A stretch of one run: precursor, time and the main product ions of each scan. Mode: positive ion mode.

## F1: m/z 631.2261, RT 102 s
mz=178.0469 | intensity=90 / mz=189.0417 | intensity=168 / mz=218.0647 | intensity=90 / mz=286.2649 | intensity=104 /
mz=299.1314 | intensity=96 / mz=321.0951 | intensity=101 / mz=330.0975 | intensity=151 / mz=377.1137 | intensity=113 /
mz=440.1545 | intensity=101 / mz=631.2301 | intensity=1000

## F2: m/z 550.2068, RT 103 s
mz=149.0558 | intensity=51 / mz=185.0855 | intensity=53 / mz=233.0789 | intensity=197 / mz=330.1011 | intensity=73 /
mz=337.1068 | intensity=1000 / mz=338.1105 | intensity=250 / mz=365.1367 | intensity=104 / mz=440.1525 | intensity=84 /
mz=526.9930 | intensity=53 / mz=550.2018 | intensity=600

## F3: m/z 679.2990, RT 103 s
mz=143.0707 | intensity=360 / mz=203.0956 | intensity=108 / mz=221.0989 | intensity=111 / mz=243.1236 | intensity=140 /
mz=279.1432 | intensity=336 / mz=337.1060 | intensity=455 / mz=337.1854 | intensity=66 / mz=338.1066 | intensity=120 /
mz=365.1370 | intensity=1000 / mz=366.1404 | intensity=235

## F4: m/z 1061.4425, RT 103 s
mz=143.0705 | intensity=1000 / mz=173.0794 | intensity=103 / mz=185.0833 | intensity=253 / mz=203.0936 | intensity=457 /
mz=221.1024 | intensity=480 / mz=222.1034 | intensity=132 / mz=279.1446 | intensity=358 / mz=383.1559 | intensity=358 /
mz=441.2003 | intensity=537 / mz=603.2479 | intensity=108

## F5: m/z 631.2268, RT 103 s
mz=180.0654 | intensity=102 / mz=240.0700 | intensity=207 / mz=330.1115 | intensity=217 / mz=337.0857 | intensity=133 /
mz=337.1024 | intensity=115 / mz=350.1236 | intensity=261 / mz=359.1219 | intensity=92 / mz=411.1274 | intensity=92 /
mz=462.2430 | intensity=92 / mz=631.2224 | intensity=1000

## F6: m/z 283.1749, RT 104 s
mz=89.0566 | intensity=540 / mz=95.0924 | intensity=778 / mz=117.0941 | intensity=572 / mz=133.0855 | intensity=683 /
mz=156.0919 | intensity=540 / mz=177.1092 | intensity=1000 / mz=184.0751 | intensity=540 / mz=207.0695 | intensity=540 /
mz=221.2297 | intensity=524 / mz=258.9093 | intensity=635

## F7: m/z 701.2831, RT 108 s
mz=163.0576 | intensity=56 / mz=207.0918 | intensity=44 / mz=288.0436 | intensity=45 / mz=319.0736 | intensity=44 /
mz=481.1905 | intensity=50 / mz=508.8216 | intensity=57 / mz=550.2054 | intensity=101 / mz=642.2662 | intensity=52 /
mz=698.7861 | intensity=44 / mz=701.2831 | intensity=1000

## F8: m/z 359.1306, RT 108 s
mz=154.0397 | intensity=118 / mz=163.0752 | intensity=1000 / mz=164.0822 | intensity=107 / mz=175.0382 | intensity=100 /
mz=217.0395 | intensity=125 / mz=219.0171 | intensity=166 / mz=269.0977 | intensity=122 / mz=329.1212 | intensity=136 /
mz=350.1298 | intensity=113 / mz=359.1264 | intensity=714

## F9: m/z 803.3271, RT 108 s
mz=97.0273 | intensity=240 / mz=143.0713 | intensity=971 / mz=185.0835 | intensity=628 / mz=203.0897 | intensity=522 /
mz=221.1026 | intensity=1000 / mz=222.1000 | intensity=185 / mz=325.1247 | intensity=140 / mz=330.1140 | intensity=161 /
mz=383.1516 | intensity=274 / mz=441.1921 | intensity=256

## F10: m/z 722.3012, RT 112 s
mz=97.0276 | intensity=492 / mz=113.0574 | intensity=178 / mz=127.0397 | intensity=230 / mz=143.0705 | intensity=1000 /
mz=185.0835 | intensity=182 / mz=203.0902 | intensity=806 / mz=221.1004 | intensity=779 / mz=279.1396 | intensity=156 /
mz=383.1587 | intensity=220 / mz=441.2002 | intensity=240

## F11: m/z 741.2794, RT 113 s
mz=145.0497 | intensity=234 / mz=277.0595 | intensity=257 / mz=321.1008 | intensity=199 / mz=350.1234 | intensity=261 /
mz=377.1085 | intensity=159 / mz=380.4588 | intensity=177 / mz=440.1603 | intensity=265 / mz=498.6622 | intensity=221 /
mz=651.2304 | intensity=208 / mz=741.2830 | intensity=1000

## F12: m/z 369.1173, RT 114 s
mz=127.0379 | intensity=85 / mz=169.9780 | intensity=75 / mz=185.0827 | intensity=130 / mz=235.9895 | intensity=80 /
mz=243.0549 | intensity=90 / mz=275.0620 | intensity=83 / mz=324.1864 | intensity=103 / mz=335.1222 | intensity=93 /
mz=353.3785 | intensity=80 / mz=369.1145 | intensity=1000

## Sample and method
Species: Homo sapiens
Instrument: maXis
Study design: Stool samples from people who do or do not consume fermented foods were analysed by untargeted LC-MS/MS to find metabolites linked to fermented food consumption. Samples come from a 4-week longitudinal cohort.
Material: feces
Data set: Danone fermentation study
Accession: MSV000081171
